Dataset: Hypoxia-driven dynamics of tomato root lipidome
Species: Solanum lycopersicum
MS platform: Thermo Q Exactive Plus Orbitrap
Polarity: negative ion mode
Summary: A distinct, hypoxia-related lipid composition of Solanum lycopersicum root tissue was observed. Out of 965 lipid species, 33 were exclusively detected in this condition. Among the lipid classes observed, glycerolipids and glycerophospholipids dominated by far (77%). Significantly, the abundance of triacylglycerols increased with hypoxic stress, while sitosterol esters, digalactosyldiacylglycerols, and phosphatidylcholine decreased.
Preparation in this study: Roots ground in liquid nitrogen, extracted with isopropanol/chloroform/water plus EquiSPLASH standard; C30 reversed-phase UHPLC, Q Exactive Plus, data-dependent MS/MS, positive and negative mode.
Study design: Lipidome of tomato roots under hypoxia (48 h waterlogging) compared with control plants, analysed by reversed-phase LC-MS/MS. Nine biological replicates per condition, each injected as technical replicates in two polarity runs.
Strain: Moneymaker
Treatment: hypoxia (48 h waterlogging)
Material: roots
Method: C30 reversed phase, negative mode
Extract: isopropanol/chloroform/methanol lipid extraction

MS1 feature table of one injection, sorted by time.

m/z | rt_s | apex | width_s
193.0344 | 1044 | 6.1e4 | 26
333.8252 | 1044 | 5.4e4 | 59
134.8935 | 1049 | 5.5e5 | 13
332.8267 | 1049 | 1.5e5 | 74
763.5498 | 1049 | 1.3e5 | 11
159.0390 | 1049 | 9.1e4 | 38
322.7979 | 1051 | 8.3e4 | 48
117.9178 | 1052 | 5.0e5 | 31
226.9782 | 1052 | 4.0e5 | 72
176.9125 | 1052 | 2.4e5 | 6
158.9679 | 1052 | 1.1e5 | 32
158.8922 | 1054 | 9.5e4 | 40
112.9977 | 1057 | 7.6e4 | 8
545.2974 | 1057 | 5.4e4 | 18
471.3845 | 1061 | 5.3e5 | 10
756.5554 | 1061 | 3.9e5 | 11
548.2994 | 1061 | 7.0e4 | 21
324.7949 | 1061 | 6.2e4 | 27
113.0232 | 1062 | 2.7e5 | 14
549.2976 | 1062 | 1.3e5 | 19
547.2971 | 1062 | 1.1e5 | 19
127.0388 | 1064 | 1.5e5 | 18
806.5924 | 1064 | 7.4e4 | 13
112.9804 | 1065 | 1.7e5 | 14
248.9604 | 1065 | 1.0e5 | 27
965.6425 | 1065 | 6.2e4 | 8
239.0596 | 1067 | 8.4e4 | 14
334.8239 | 1067 | 5.4e4 | 67
744.5556 | 1069 | 1.0e5 | 10
115.9608 | 1069 | 8.2e4 | 16
165.0400 | 1069 | 5.9e4 | 10
130.9278 | 1070 | 3.3e5 | 50
417.8760 | 1070 | 7.6e4 | 21
117.9178 | 1072 | 5.9e5 | 10
199.8505 | 1072 | 2.7e5 | 56
151.9879 | 1072 | 5.5e4 | 46
827.5903 | 1073 | 9.1e4 | 10
100.9246 | 1075 | 4.4e5 | 58
112.9463 | 1075 | 1.1e5 | 10
144.9163 | 1075 | 7.3e4 | 40
158.9111 | 1075 | 7.0e4 | 27
214.8589 | 1075 | 6.1e4 | 16
112.9804 | 1077 | 1.8e5 | 26
304.8990 | 1077 | 5.4e4 | 64
991.6584 | 1078 | 8.8e4 | 10
331.8289 | 1080 | 6.7e4 | 64
858.6236 | 1080 | 6.7e4 | 13
159.9818 | 1081 | 6.2e4 | 90
756.5553 | 1083 | 1.7e5 | 10
654.5680 | 1083 | 7.6e4 | 11
193.9309 | 1083 | 5.7e4 | 43
815.5893 | 1083 | 5.3e4 | 8
144.9169 | 1084 | 5.7e4 | 18
117.9178 | 1086 | 5.5e5 | 32
158.9676 | 1086 | 1.4e5 | 34
159.0391 | 1086 | 1.2e5 | 58
201.8584 | 1088 | 2.4e5 | 16
256.9063 | 1088 | 2.0e5 | 16
862.6536 | 1088 | 1.3e5 | 19
260.8992 | 1088 | 1.2e5 | 14
198.8638 | 1088 | 1.0e5 | 38
136.8905 | 1089 | 4.5e5 | 19
259.9007 | 1089 | 4.2e5 | 16
974.6247 | 1089 | 2.1e5 | 14
135.8936 | 1089 | 1.6e5 | 21
132.8990 | 1089 | 7.6e4 | 14
928.6352 | 1089 | 7.0e4 | 14
681.5125 | 1091 | 8.9e4 | 10
137.8907 | 1091 | 5.8e4 | 14
849.5892 | 1092 | 3.1e5 | 11
115.9159 | 1094 | 1.3e5 | 27
116.9238 | 1094 | 9.1e4 | 14
294.1795 | 1094 | 8.4e4 | 35
150.8884 | 1094 | 7.7e4 | 22
798.6025 | 1094 | 5.5e4 | 11
130.9278 | 1096 | 3.2e5 | 16
823.5732 | 1096 | 1.3e5 | 10
922.6400 | 1096 | 7.2e4 | 11
814.6424 | 1096 | 6.2e4 | 13
115.8794 | 1097 | 1.2e5 | 16
116.8869 | 1097 | 6.9e4 | 22
932.6758 | 1099 | 3.1e5 | 11
112.9805 | 1099 | 1.8e5 | 32
158.9682 | 1099 | 1.4e5 | 29
158.9087 | 1099 | 1.2e5 | 45
714.5084 | 1099 | 1.1e5 | 10
112.9462 | 1101 | 1.6e5 | 21
112.9803 | 1102 | 1.8e5 | 29
127.0388 | 1102 | 1.3e5 | 21
112.9978 | 1102 | 1.0e5 | 54
115.9151 | 1104 | 1.6e5 | 51
134.9206 | 1105 | 2.2e5 | 43
870.6237 | 1105 | 8.5e4 | 11
116.9315 | 1105 | 8.3e4 | 91
130.9278 | 1107 | 3.4e5 | 45
115.9236 | 1107 | 1.8e5 | 240
158.9813 | 1107 | 1.5e5 | 198
333.8560 | 1107 | 1.4e5 | 21
160.9345 | 1107 | 1.2e5 | 24
417.8763 | 1107 | 1.0e5 | 11
144.9283 | 1107 | 8.4e4 | 78
144.9163 | 1107 | 7.3e4 | 27
322.7978 | 1107 | 6.0e4 | 40
196.8539 | 1107 | 5.3e4 | 16
100.9246 | 1108 | 4.8e5 | 64
199.8504 | 1108 | 2.5e5 | 21
146.9266 | 1108 | 1.9e5 | 237
101.9400 | 1108 | 1.2e5 | 234
158.9800 | 1108 | 1.1e5 | 54
335.8562 | 1108 | 1.0e5 | 21
332.8553 | 1108 | 8.6e4 | 19
100.9447 | 1108 | 6.7e4 | 30
828.5767 | 1110 | 4.3e5 | 13
119.9230 | 1110 | 1.1e5 | 19
183.8971 | 1110 | 9.6e4 | 139
338.8578 | 1110 | 7.9e4 | 21
842.5857 | 1112 | 1.0e5 | 22
115.9405 | 1112 | 9.2e4 | 75
244.8487 | 1112 | 5.6e4 | 16
119.9329 | 1112 | 5.5e4 | 24
744.5556 | 1113 | 2.8e5 | 11
257.9084 | 1113 | 8.6e4 | 38
112.9875 | 1115 | 1.5e5 | 27
551.1988 | 1115 | 1.4e5 | 16
782.5708 | 1115 | 1.1e5 | 10
113.0242 | 1116 | 1.1e5 | 27
112.9804 | 1120 | 1.8e5 | 37
146.9223 | 1121 | 3.2e5 | 111
127.0388 | 1123 | 1.1e5 | 32
844.6524 | 1124 | 2.6e5 | 10
846.6236 | 1124 | 1.6e5 | 11
112.9462 | 1124 | 1.6e5 | 29
906.6446 | 1124 | 7.4e4 | 13
609.5579 | 1128 | 1.5e5 | 10
996.7064 | 1128 | 9.9e4 | 11
158.9103 | 1128 | 9.8e4 | 11
146.9302 | 1128 | 6.0e4 | 48
307.9045 | 1128 | 5.9e4 | 51
740.6054 | 1129 | 1.9e5 | 11
854.5823 | 1129 | 1.8e5 | 10
723.5355 | 1129 | 8.9e4 | 8
677.5452 | 1129 | 5.7e4 | 6
145.9301 | 1131 | 3.9e5 | 240
303.8986 | 1131 | 2.3e5 | 19
808.5924 | 1131 | 9.2e4 | 10
200.8506 | 1131 | 7.7e4 | 18
144.9283 | 1131 | 7.5e4 | 26
115.9153 | 1132 | 1.3e5 | 50
214.9088 | 1132 | 8.1e4 | 34
144.9162 | 1132 | 7.0e4 | 16
226.9782 | 1134 | 4.4e5 | 83
874.6631 | 1134 | 3.1e5 | 14
115.9595 | 1134 | 1.2e5 | 19
242.9058 | 1134 | 7.5e4 | 30
144.9783 | 1134 | 6.6e4 | 18
160.9901 | 1136 | 1.3e5 | 135
814.5979 | 1136 | 9.1e4 | 8
136.8905 | 1137 | 2.8e5 | 53
782.5710 | 1137 | 2.7e5 | 11
274.8960 | 1137 | 1.0e5 | 30
202.8569 | 1137 | 6.9e4 | 51
190.9205 | 1137 | 6.9e4 | 26
193.9307 | 1137 | 6.4e4 | 30
233.9304 | 1137 | 5.6e4 | 157
119.9333 | 1139 | 5.6e4 | 29
837.5887 | 1140 | 9.3e4 | 8
112.9806 | 1142 | 1.8e5 | 37
407.1689 | 1142 | 9.9e4 | 50
158.9089 | 1145 | 1.1e5 | 26
842.6366 | 1147 | 5.5e5 | 11
849.5892 | 1147 | 2.4e5 | 11
956.6144 | 1147 | 1.2e5 | 10
121.0282 | 1148 | 3.1e5 | 384
796.5866 | 1148 | 1.1e5 | 13
629.1269 | 1150 | 6.7e4 | 37
146.9223 | 1153 | 3.0e5 | 147
112.9804 | 1153 | 1.8e5 | 34
644.1809 | 1153 | 1.6e5 | 30
112.9460 | 1153 | 1.6e5 | 16
116.8870 | 1153 | 7.0e4 | 18
919.4997 | 1153 | 6.0e4 | 10
597.1890 | 1155 | 2.2e5 | 74
158.9105 | 1155 | 9.6e4 | 18
239.0596 | 1156 | 8.7e4 | 11
668.5838 | 1156 | 6.2e4 | 10
165.0400 | 1158 | 8.7e4 | 11
313.0787 | 1158 | 7.6e4 | 10
130.9278 | 1160 | 3.1e5 | 22
280.8985 | 1160 | 5.5e4 | 22
117.9177 | 1161 | 5.5e5 | 16
142.9278 | 1161 | 5.4e5 | 10
115.8795 | 1161 | 1.2e5 | 18
257.9085 | 1163 | 8.1e4 | 34
112.9805 | 1164 | 2.1e5 | 34
115.9154 | 1164 | 1.4e5 | 67
113.0231 | 1166 | 2.8e5 | 27
127.0388 | 1166 | 1.4e5 | 75
159.0394 | 1166 | 1.1e5 | 50
872.6380 | 1166 | 8.1e4 | 11
144.9282 | 1166 | 7.6e4 | 34
